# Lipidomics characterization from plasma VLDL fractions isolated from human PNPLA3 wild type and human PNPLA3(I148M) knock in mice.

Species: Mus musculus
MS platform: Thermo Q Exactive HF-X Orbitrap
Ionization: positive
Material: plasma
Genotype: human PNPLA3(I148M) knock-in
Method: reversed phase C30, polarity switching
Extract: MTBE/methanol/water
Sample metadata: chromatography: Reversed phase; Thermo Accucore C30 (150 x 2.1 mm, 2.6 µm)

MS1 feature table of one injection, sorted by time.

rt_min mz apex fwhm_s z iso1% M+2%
18.13 320.256 1.0e5 13 - - -
18.14 719.646 4.3e5 9 1 47 -
18.14 714.689 2.7e5 6 1 52 -
18.14 744.673 2.0e5 66 - - -
18.14 697.661 2.0e5 4 - - -
18.14 414.270 1.8e5 23 - - -
18.14 293.172 1.5e5 11 - - -
18.14 550.539 1.5e5 12 - - -
18.14 351.214 1.0e5 7 - - -
18.16 203.150 1.2e5 20 - - -
18.19 689.644 1.6e5 55 - - -
18.19 263.187 1.3e5 17 - - -
18.19 510.403 1.2e5 4 - - -
18.19 305.029 1.2e5 19 - - -
18.19 229.191 1.1e5 19 - - -
18.20 513.420 1.4e5 41 - - -
18.20 243.019 1.3e5 14 - - -
18.20 746.662 1.0e5 9 - - -
18.21 390.298 1.5e5 52 - - -
18.21 309.167 1.4e5 12 - - -
18.21 251.125 1.3e5 10 - - -
18.21 210.099 1.2e5 7 - - -
18.21 283.070 1.2e5 14 - - -
18.21 286.238 1.1e5 5 - - -
18.23 226.952 3.2e5 201 - - -
18.23 238.166 1.2e5 16 - - -
18.23 307.032 1.0e5 8 - - -
18.23 266.148 1.0e5 7 - - -
18.24 257.172 1.9e5 78 - - -
18.24 634.633 1.3e5 8 - - -
18.24 406.293 1.2e5 10 - - -
18.24 235.192 1.2e5 16 - - -
18.24 373.183 1.2e5 6 - - -
18.26 283.187 1.7e5 314 - - -
18.26 218.108 1.4e5 37 - - -
18.26 220.935 1.4e5 12 - - -
18.26 281.160 1.1e5 24 - - -
18.27 759.673 1.3e5 6 - - -
18.29 496.385 1.5e5 197 - - -
18.29 689.642 1.4e5 11 - - -
18.32 751.633 1.4e5 30 - - -
18.32 278.160 1.2e5 14 - - -
18.33 341.230 1.4e5 11 - - -
18.33 274.201 1.2e5 11 - - -
18.35 815.701 2.7e5 10 1 62 -
18.35 637.625 1.5e5 92 - - -
18.35 263.149 1.3e5 54 - - -
18.35 248.187 1.3e5 32 - - -
18.35 279.144 1.2e5 6 - - -
18.35 364.306 1.2e5 18 - - -
18.36 757.693 1.3e5 19 - - -
18.36 320.256 1.3e5 16 - - -
18.36 550.539 1.2e5 12 - - -
18.38 230.124 3.9e5 405 - - -
18.38 224.925 1.3e5 37 - - -
18.38 620.599 1.2e5 7 - - -
18.38 228.146 1.2e5 7 - - -
18.38 272.186 1.2e5 11 - - -
18.38 245.172 1.1e5 10 - - -
18.39 659.515 1.4e5 7 - - -
18.39 340.332 1.2e5 31 - - -
18.39 305.157 1.2e5 8 - - -
18.39 559.557 1.1e5 8 - - -
18.39 557.446 1.0e5 8 - - -
18.40 265.132 1.5e5 15 - - -
18.40 246.120 1.4e5 63 - - -
18.40 212.176 1.4e5 53 - - -
18.40 286.238 1.1e5 9 - - -
18.42 281.234 1.3e5 13 - - -
18.42 245.136 1.3e5 23 - - -
18.42 251.125 1.1e5 9 - - -
18.45 1011.918 2.5e5 7 1 88 -
18.46 1026.930 3.3e5 8 1 61 -
18.46 266.197 2.1e5 229 - - -
18.46 665.600 1.8e5 113 - - -
18.46 440.385 1.0e5 9 - - -
18.48 1052.948 2.0e5 7 - - -
18.48 294.228 1.3e5 41 - - -
18.48 1025.934 1.3e5 5 - - -
18.48 373.183 1.3e5 13 - - -
18.48 414.270 1.3e5 11 - - -
18.48 306.031 1.2e5 11 - - -
18.48 275.147 1.1e5 6 - - -
18.49 372.280 2.0e5 140 - - -
18.49 748.522 1.5e5 48 - - -
18.49 321.264 1.4e5 12 - - -
18.49 256.087 1.1e5 8 - - -
18.51 338.108 1.4e5 76 - - -
18.51 295.224 1.2e5 9 - - -
18.52 343.154 1.4e5 30 - - -
18.52 746.662 1.3e5 9 - - -
18.52 766.717 1.2e5 10 - - -
18.54 517.510 1.4e5 46 - - -
18.54 667.663 1.3e5 13 - - -
18.57 413.324 1.4e5 22 - - -
18.57 263.187 1.3e5 16 - - -
18.58 385.293 2.1e5 256 - - -
18.58 606.602 1.9e5 136 - - -
18.58 209.165 1.4e5 16 - - -
18.59 277.202 1.3e5 29 - - -
18.59 215.139 1.1e5 7 - - -
18.59 725.688 1.1e5 10 - - -
18.61 399.308 4.5e5 337 - - -
18.61 432.238 1.5e5 6 - - -
18.61 302.234 1.4e5 33 - - -
18.61 309.167 1.0e5 16 - - -
18.62 409.372 1.3e5 9 - - -
18.62 353.230 1.2e5 7 - - -
18.64 536.523 2.0e5 105 - - -
18.64 365.192 1.4e5 103 - - -
18.64 499.404 1.2e5 16 - - -
18.65 295.213 1.6e5 212 - - -
18.65 378.321 1.4e5 40 - - -
18.65 335.219 1.3e5 16 - - -
18.65 235.192 1.2e5 12 - - -
18.65 240.190 1.2e5 10 - - -
18.67 223.192 3.6e5 410 - - -
18.67 344.176 3.0e5 205 - - -
18.67 1017.894 1.6e5 4 - - -
18.67 273.131 1.4e5 12 - - -
18.67 557.446 1.4e5 11 - - -
18.67 1071.940 1.4e5 9 - - -
18.67 211.144 1.2e5 6 - - -
18.67 294.228 1.2e5 8 - - -
18.67 466.375 1.1e5 7 - - -
18.67 266.223 1.1e5 12 - - -
18.68 341.157 1.4e5 40 - - -
18.68 407.335 1.4e5 32 - - -
18.70 283.070 1.5e5 26 - - -
18.70 414.270 1.4e5 19 - - -
18.70 510.404 1.3e5 18 - - -
18.70 814.715 1.3e5 13 - - -
18.71 620.599 1.4e5 14 - - -
18.71 320.256 1.1e5 13 - - -
18.71 274.201 1.1e5 5 - - -
18.73 278.160 1.5e5 13 - - -
18.74 564.555 1.4e5 18 - - -
18.74 224.923 1.3e5 15 - - -
18.74 341.230 1.1e5 7 - - -
18.76 333.240 1.4e5 11 - - -
18.76 692.615 1.3e5 17 - - -
18.76 220.935 1.3e5 32 - - -
18.76 233.154 1.3e5 27 - - -
18.76 430.364 1.2e5 13 - - -
18.76 272.186 1.2e5 26 - - -
18.76 645.666 1.2e5 9 - - -
18.76 327.202 1.0e5 11 - - -
18.77 251.125 1.5e5 14 - - -
18.77 261.242 1.4e5 22 - - -
18.77 550.539 1.3e5 11 - - -
18.77 438.228 1.3e5 7 - - -
18.77 311.145 1.2e5 13 - - -
18.77 321.265 1.2e5 11 - - -
18.77 228.117 1.1e5 11 - - -
18.79 222.171 1.3e5 13 - - -
18.79 241.070 1.2e5 4 - - -
18.79 541.451 1.0e5 5 - - -
18.80 337.161 1.5e5 54 - - -
18.81 740.701 1.4e5 11 - - -
18.81 406.293 1.1e5 9 - - -
18.83 265.132 1.3e5 18 - - -
18.83 740.579 1.3e5 18 - - -
18.83 238.166 1.0e5 7 - - -
18.84 746.661 1.5e5 6 - - -
18.84 209.165 1.3e5 9 - - -
18.84 381.340 1.3e5 15 - - -
18.84 335.256 1.2e5 9 - - -
18.84 329.157 1.1e5 8 - - -
18.86 761.672 1.6e5 44 - - -
18.86 665.600 1.5e5 15 - - -
18.86 689.693 1.0e5 11 - - -
18.87 293.197 1.5e5 8 - - -
18.87 278.160 1.4e5 4 - - -
18.87 301.126 1.3e5 6 - - -
18.89 634.633 1.9e5 20 - - -
18.89 360.324 1.4e5 18 - - -
18.89 279.158 1.4e5 23 - - -
18.89 801.495 1.2e5 16 - - -
18.90 258.156 1.3e5 40 - - -
18.90 245.136 1.2e5 11 - - -
18.90 235.192 1.2e5 11 - - -
18.90 419.315 1.1e5 9 - - -
18.90 225.207 1.0e5 7 - - -
18.92 219.145 2.6e5 173 - - -
18.92 357.152 1.0e5 11 - - -
18.93 311.183 2.0e5 361 - - -
18.93 341.193 2.0e5 436 - - -
18.93 243.019 1.7e5 22 - - -
18.93 814.715 1.4e5 12 - - -
18.93 246.120 1.4e5 24 - - -
18.93 564.536 1.3e5 10 - - -
18.93 263.187 1.1e5 13 - - -
18.95 309.203 1.9e5 345 - - -
18.95 229.105 1.4e5 68 - - -
18.95 432.238 1.2e5 14 - - -
18.95 725.689 1.2e5 9 - - -
18.95 304.121 1.1e5 7 - - -
18.95 321.204 1.0e5 11 - - -
18.96 739.573 3.4e5 140 - - -
18.96 760.864 2.0e5 4 - - -
18.96 735.638 1.7e5 106 - - -
18.96 210.085 1.5e5 29 - - -
18.96 263.149 1.4e5 58 - - -
18.96 668.618 1.2e5 11 - - -
18.96 217.120 1.2e5 17 - - -
18.96 267.144 1.1e5 8 - - -
18.98 364.306 1.3e5 19 - - -
18.98 430.364 1.3e5 10 - - -
18.98 327.008 1.3e5 8 - - -
18.98 230.175 1.3e5 8 - - -
18.98 513.420 1.3e5 12 - - -
18.98 277.069 1.2e5 5 - - -
18.98 210.099 1.2e5 6 - - -
18.99 293.209 1.6e5 51 - - -
18.99 659.514 1.5e5 35 - - -
18.99 406.293 1.4e5 12 - - -
18.99 373.183 1.3e5 23 - - -
18.99 667.663 1.2e5 19 - - -
18.99 233.154 1.1e5 10 - - -
19.00 369.298 2.2e5 226 - - -
19.00 429.319 1.5e5 59 - - -
19.00 559.557 1.2e5 8 - - -
19.02 309.131 1.9e5 44 - - -
19.02 408.333 1.9e5 52 - - -
19.02 453.325 1.8e5 422 - - -
19.02 333.240 1.4e5 7 - - -
19.02 296.171 1.3e5 5 - - -
19.03 366.139 1.2e5 16 - - -
19.05 531.525 2.0e5 140 - - -
19.05 281.172 1.6e5 49 - - -
19.05 329.157 1.3e5 19 - - -
19.05 325.260 1.2e5 10 - - -
19.06 279.144 1.5e5 18 - - -
19.06 307.188 1.3e5 5 - - -
19.06 269.211 1.1e5 4 - - -
19.06 438.228 1.0e5 9 - - -
19.08 291.254 1.5e5 119 - - -
19.09 281.160 1.7e5 18 - - -
19.09 288.922 1.4e5 7 - - -
19.09 294.228 1.2e5 8 - - -
19.11 415.303 2.7e5 230 - - -
19.11 243.019 1.3e5 11 - - -
19.11 706.594 1.2e5 8 - - -
19.12 297.167 1.7e5 397 - - -
19.12 559.557 1.2e5 8 - - -
19.12 274.201 1.1e5 7 - - -
19.14 294.939 1.8e5 164 - - -
19.14 222.135 1.6e5 70 - - -
19.14 341.157 1.4e5 21 - - -
19.14 306.031 1.3e5 26 - - -
19.14 522.508 1.3e5 22 - - -
19.14 240.108 1.2e5 5 - - -
19.15 207.149 1.6e5 93 - - -
19.15 218.108 1.4e5 15 - - -
19.15 301.126 1.4e5 13 - - -
19.15 263.187 1.3e5 10 - - -
19.15 534.544 1.0e5 7 - - -
19.15 248.112 1.0e5 11 - - -
19.17 620.599 2.0e5 58 - - -
19.17 564.555 1.8e5 21 - - -
19.17 321.264 1.6e5 15 - - -
19.17 513.420 1.3e5 8 - - -
19.17 251.125 1.3e5 16 - - -
19.17 295.224 1.2e5 19 - - -
19.17 282.192 1.1e5 7 - - -
19.18 409.372 1.3e5 10 - - -
19.18 211.144 1.3e5 12 - - -
19.18 740.701 1.1e5 8 - - -
19.20 1017.894 3.9e5 6 1 55 -
19.20 634.634 1.7e5 17 - - -
19.20 497.425 1.4e5 8 - - -
19.20 740.579 1.4e5 13 - - -
19.20 689.693 1.2e5 11 - - -
19.20 293.197 1.2e5 10 - - -
19.21 995.913 2.4e5 10 1 84 -
19.21 592.567 2.3e5 75 - - -
19.21 669.629 1.7e5 18 - - -
19.21 274.151 1.1e5 4 - - -
19.22 268.140 2.0e5 302 - - -
19.22 746.661 1.6e5 14 - - -
19.22 217.120 1.4e5 34 - - -
19.22 432.238 1.3e5 24 - - -
19.22 285.192 1.2e5 11 - - -
19.24 542.427 1.5e5 45 - - -
19.24 246.120 1.4e5 23 - - -
19.24 343.154 1.2e5 9 - - -
19.25 444.324 1.5e5 5 - - -
19.25 590.607 1.4e5 29 - - -
19.25 240.153 1.3e5 8 - - -
19.25 659.514 1.1e5 9 - - -
19.25 307.188 1.0e5 8 - - -
19.27 331.209 1.9e5 84 - - -
19.27 453.398 1.7e5 379 - - -
19.27 264.181 1.4e5 18 - - -
19.27 413.324 1.2e5 14 - - -
19.27 294.228 1.1e5 9 - - -
19.28 801.495 1.4e5 13 - - -
19.28 378.321 1.4e5 16 - - -
19.28 261.242 1.4e5 21 - - -
19.28 265.127 1.3e5 16 - - -
19.28 406.293 1.3e5 18 - - -
19.28 219.124 1.2e5 5 - - -
19.30 665.600 1.8e5 21 - - -
19.30 254.161 1.7e5 84 - - -
19.30 814.716 1.5e5 10 - - -
19.30 271.177 1.5e5 13 - - -
19.30 293.172 1.5e5 17 - - -
19.30 272.186 1.3e5 14 - - -
19.30 364.306 1.3e5 9 - - -
19.30 458.340 1.2e5 10 - - -
19.31 229.105 1.2e5 12 - - -
19.31 274.202 1.1e5 4 - - -
19.33 986.890 2.9e5 134 - - -
19.33 279.158 1.3e5 17 - - -
19.33 341.230 1.3e5 3 - - -
19.33 315.123 1.3e5 8 - - -
19.33 225.161 1.1e5 8 - - -
19.34 243.182 1.5e5 12 - - -
19.34 210.085 1.5e5 13 - - -
19.34 288.922 1.2e5 11 - - -
19.36 289.238 1.2e5 5 - - -
19.36 201.124 1.2e5 18 - - -
19.36 248.112 1.1e5 8 - - -
19.36 203.151 1.1e5 4 - - -
19.37 430.364 1.5e5 22 - - -
19.37 329.005 1.0e5 7 - - -
19.39 966.756 2.8e5 5 1 80 -
19.39 235.192 1.6e5 10 - - -
19.39 295.224 1.4e5 13 - - -
19.39 311.145 1.4e5 28 - - -
19.39 281.160 1.4e5 11 - - -
19.39 267.144 1.3e5 7 - - -
19.39 235.118 1.1e5 6 - - -
19.39 267.193 1.1e5 15 - - -
19.40 321.204 1.3e5 8 - - -
19.40 302.234 1.0e5 14 - - -
19.41 373.183 1.4e5 15 - - -
19.41 343.154 1.2e5 11 - - -
19.43 308.243 2.2e5 228 - - -
19.43 360.324 1.4e5 33 - - -
19.43 1071.940 1.2e5 10 - - -
19.43 240.190 1.1e5 14 - - -
19.43 293.197 1.1e5 7 - - -
19.44 337.160 1.2e5 5 - - -
19.46 278.269 1.7e5 34 - - -
19.46 241.070 1.4e5 40 - - -
19.46 524.367 1.2e5 6 - - -
19.46 518.260 1.1e5 11 - - -
19.47 916.740 2.0e5 13 1 87 -
19.47 204.124 1.5e5 68 - - -
19.47 321.264 1.3e5 18 - - -
19.49 261.196 1.5e5 15 - - -
19.49 288.922 1.4e5 12 - - -
19.49 413.324 1.4e5 7 - - -
19.49 240.108 1.3e5 8 - - -
19.50 335.978 1.5e5 14 - - -
19.50 645.666 1.3e5 30 - - -
19.50 513.420 1.3e5 5 - - -
19.50 991.869 1.3e5 8 - - -
19.50 265.133 1.3e5 8 - - -
19.50 497.425 1.2e5 9 - - -
19.50 305.158 1.2e5 6 - - -
19.53 562.576 2.2e5 116 - - -
19.53 414.270 1.7e5 37 - - -
19.53 213.171 1.7e5 70 - - -
19.53 968.758 1.4e5 13 - - -
19.53 212.176 1.3e5 17 - - -
19.53 419.315 1.2e5 10 - - -
19.53 235.192 1.1e5 4 - - -
19.53 276.157 1.1e5 7 - - -
19.55 722.589 4.3e5 215 - - -
19.55 230.248 1.4e5 20 - - -
19.55 766.717 1.4e5 31 - - -
19.55 341.230 1.3e5 19 - - -
19.55 267.144 1.3e5 9 - - -
19.55 295.090 1.1e5 4 - - -
19.56 301.162 2.1e5 157 - - -
19.56 230.175 1.2e5 11 - - -
19.56 222.171 1.2e5 17 - - -
19.56 392.288 1.1e5 15 - - -
19.58 947.712 2.6e5 7 1 55 -
19.58 705.591 2.4e5 114 - - -
19.58 866.724 2.4e5 11 1 54 -
19.58 564.555 1.6e5 23 - - -
19.58 320.256 1.5e5 40 - - -
19.58 293.172 1.5e5 7 - - -
19.58 281.172 1.4e5 30 - - -
19.58 210.099 1.4e5 18 - - -
19.58 343.154 1.3e5 7 - - -
19.58 577.568 1.2e5 11 - - -
19.58 668.617 1.1e5 8 - - -
19.59 341.112 1.8e5 76 - - -
19.61 997.727 2.0e5 4 - - -
19.61 267.157 1.9e5 120 - - -
19.61 272.186 1.7e5 36 - - -
19.61 381.341 1.6e5 21 - - -
19.61 725.688 1.3e5 18 - - -
19.62 281.160 1.4e5 9 - - -
19.63 329.193 2.1e5 435 - - -
19.63 713.656 1.7e5 20 - - -
